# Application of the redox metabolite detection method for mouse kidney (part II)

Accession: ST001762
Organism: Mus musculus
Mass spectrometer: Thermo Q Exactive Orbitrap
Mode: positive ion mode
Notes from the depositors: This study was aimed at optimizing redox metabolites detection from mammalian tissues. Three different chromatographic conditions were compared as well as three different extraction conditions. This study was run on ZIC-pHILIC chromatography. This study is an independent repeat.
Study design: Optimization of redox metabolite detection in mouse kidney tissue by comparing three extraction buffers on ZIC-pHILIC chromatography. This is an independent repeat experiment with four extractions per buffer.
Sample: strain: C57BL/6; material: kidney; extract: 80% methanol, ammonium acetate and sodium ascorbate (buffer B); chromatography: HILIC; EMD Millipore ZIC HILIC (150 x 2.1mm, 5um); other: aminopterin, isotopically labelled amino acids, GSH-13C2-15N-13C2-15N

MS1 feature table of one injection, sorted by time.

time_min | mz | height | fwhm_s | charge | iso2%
9.36 | 151.048 | 2.0e5 | 10 | - | -
9.36 | 290.080 | 1.2e5 | 13 | - | -
9.36 | 291.155 | 1.1e5 | 19 | - | -
9.36 | 267.097 | 1.1e5 | 13 | - | -
9.36 | 276.155 | 1.0e5 | 10 | - | -
9.36 | 191.040 | 9.6e4 | 9 | - | -
9.36 | 315.128 | 9.4e4 | 7 | - | -
9.36 | 223.096 | 4.7e4 | 16 | - | -
9.38 | 261.144 | 4.1e5 | 15 | - | -
9.38 | 185.032 | 3.2e5 | 13 | - | -
9.38 | 230.113 | 2.4e5 | 16 | - | -
9.38 | 708.081 | 2.0e5 | 7 | - | -
9.38 | 272.171 | 1.8e5 | 13 | - | -
9.38 | 152.032 | 1.2e5 | 12 | - | -
9.38 | 273.051 | 1.1e5 | 10 | - | -
9.38 | 249.108 | 1.1e5 | 13 | - | -
9.38 | 197.154 | 7.7e4 | 54 | - | -
9.38 | 123.117 | 6.9e4 | 21 | - | -
9.38 | 399.347 | 6.8e4 | 71 | - | -
9.38 | 209.978 | 5.5e4 | 10 | - | -
9.38 | 245.007 | 5.3e4 | 28 | - | -
9.41 | 186.087 | 2.2e5 | 15 | - | -
9.41 | 477.071 | 2.2e5 | 13 | - | -
9.41 | 128.953 | 1.9e5 | 13 | - | -
9.41 | 544.457 | 1.5e5 | 31 | - | -
9.41 | 298.956 | 1.1e5 | 15 | - | -
9.41 | 822.434 | 9.0e4 | 9 | - | -
9.41 | 261.242 | 6.8e4 | 25 | - | -
9.41 | 268.190 | 6.3e4 | 24 | - | -
9.41 | 232.169 | 5.6e4 | 10 | - | -
9.41 | 550.218 | 5.5e4 | 15 | - | -
9.41 | 125.038 | 4.2e4 | 7 | - | -
9.43 | 255.095 | 2.0e5 | 12 | - | -
9.43 | 203.053 | 9.2e4 | 15 | - | -
9.43 | 499.053 | 7.8e4 | 12 | - | -
9.43 | 76.021 | 7.7e4 | 16 | - | -
9.43 | 137.060 | 6.1e4 | 15 | - | -
9.43 | 290.087 | 6.0e4 | 12 | - | -
9.43 | 369.428 | 5.1e4 | 33 | - | -
9.43 | 230.140 | 4.1e4 | 7 | - | -
9.46 | 326.108 | 1.5e5 | 16 | - | -
9.46 | 348.089 | 8.7e4 | 16 | - | -
9.46 | 100.024 | 6.1e4 | 28 | - | -
9.46 | 822.185 | 5.4e4 | 13 | - | -
9.46 | 117.102 | 4.7e4 | 18 | - | -
9.46 | 156.150 | 3.9e4 | 12 | - | -
9.48 | 269.113 | 4.2e5 | 15 | - | -
9.48 | 204.134 | 1.3e5 | 15 | - | -
9.48 | 392.034 | 9.7e4 | 13 | - | -
9.48 | 368.019 | 9.4e4 | 12 | - | -
9.48 | 337.143 | 8.2e4 | 12 | - | -
9.48 | 236.113 | 7.6e4 | 113 | - | -
9.48 | 471.053 | 7.1e4 | 12 | - | -
9.48 | 382.124 | 7.1e4 | 10 | - | -
9.48 | 352.043 | 6.8e4 | 10 | - | -
9.48 | 433.106 | 5.3e4 | 10 | - | -
9.48 | 126.066 | 5.1e4 | 15 | - | -
9.51 | 179.048 | 3.4e5 | 13 | - | -
9.51 | 346.038 | 2.0e5 | 10 | - | -
9.51 | 288.074 | 8.3e4 | 13 | - | -
9.51 | 110.071 | 6.9e4 | 28 | - | -
9.51 | 131.118 | 5.4e4 | 12 | - | -
9.53 | 615.175 | 4.2e5 | 10 | 1 | -
9.53 | 360.141 | 4.0e5 | 15 | 1 | -
9.53 | 374.037 | 3.7e5 | 16 | - | -
9.53 | 681.122 | 1.7e5 | 10 | - | -
9.53 | 233.059 | 1.7e5 | 13 | - | -
9.53 | 675.105 | 1.4e5 | 12 | - | -
9.53 | 76.022 | 1.4e5 | 12 | - | -
9.53 | 653.122 | 1.4e5 | 9 | - | -
9.53 | 386.068 | 1.4e5 | 13 | - | -
9.53 | 368.030 | 1.1e5 | 13 | - | -
9.53 | 291.095 | 8.9e4 | 10 | - | -
9.53 | 364.011 | 7.8e4 | 12 | - | -
9.53 | 697.087 | 7.4e4 | 16 | - | -
9.53 | 162.022 | 6.9e4 | 15 | - | -
9.53 | 587.176 | 6.2e4 | 9 | - | -
9.53 | 285.156 | 6.1e4 | 6 | - | -
9.53 | 226.116 | 5.9e4 | 9 | - | -
9.53 | 322.295 | 5.4e4 | 25 | - | -
9.53 | 312.167 | 4.6e4 | 6 | - | -
9.56 | 298.176 | 3.8e5 | 19 | 1 | -
9.56 | 659.141 | 3.3e5 | 10 | 1 | -
9.56 | 123.040 | 2.9e5 | 531 | - | -
9.56 | 263.123 | 2.8e5 | 19 | - | -
9.56 | 333.077 | 2.0e5 | 12 | - | -
9.56 | 197.041 | 1.7e5 | 18 | - | -
9.56 | 519.179 | 1.5e5 | 10 | - | -
9.56 | 408.050 | 1.1e5 | 10 | - | -
9.56 | 228.098 | 1.1e5 | 13 | - | -
9.56 | 372.152 | 9.7e4 | 10 | - | -
9.56 | 541.162 | 9.2e4 | 12 | - | -
9.56 | 168.044 | 9.1e4 | 22 | - | -
9.56 | 105.074 | 8.7e4 | 22 | - | -
9.56 | 115.964 | 8.4e4 | 70 | - | -
9.56 | 77.022 | 7.1e4 | 13 | - | -
9.56 | 234.185 | 6.7e4 | 30 | - | -
9.56 | 247.165 | 6.0e4 | 13 | - | -
9.56 | 147.113 | 5.9e4 | 10 | - | -
9.56 | 735.573 | 5.4e4 | 27 | - | -
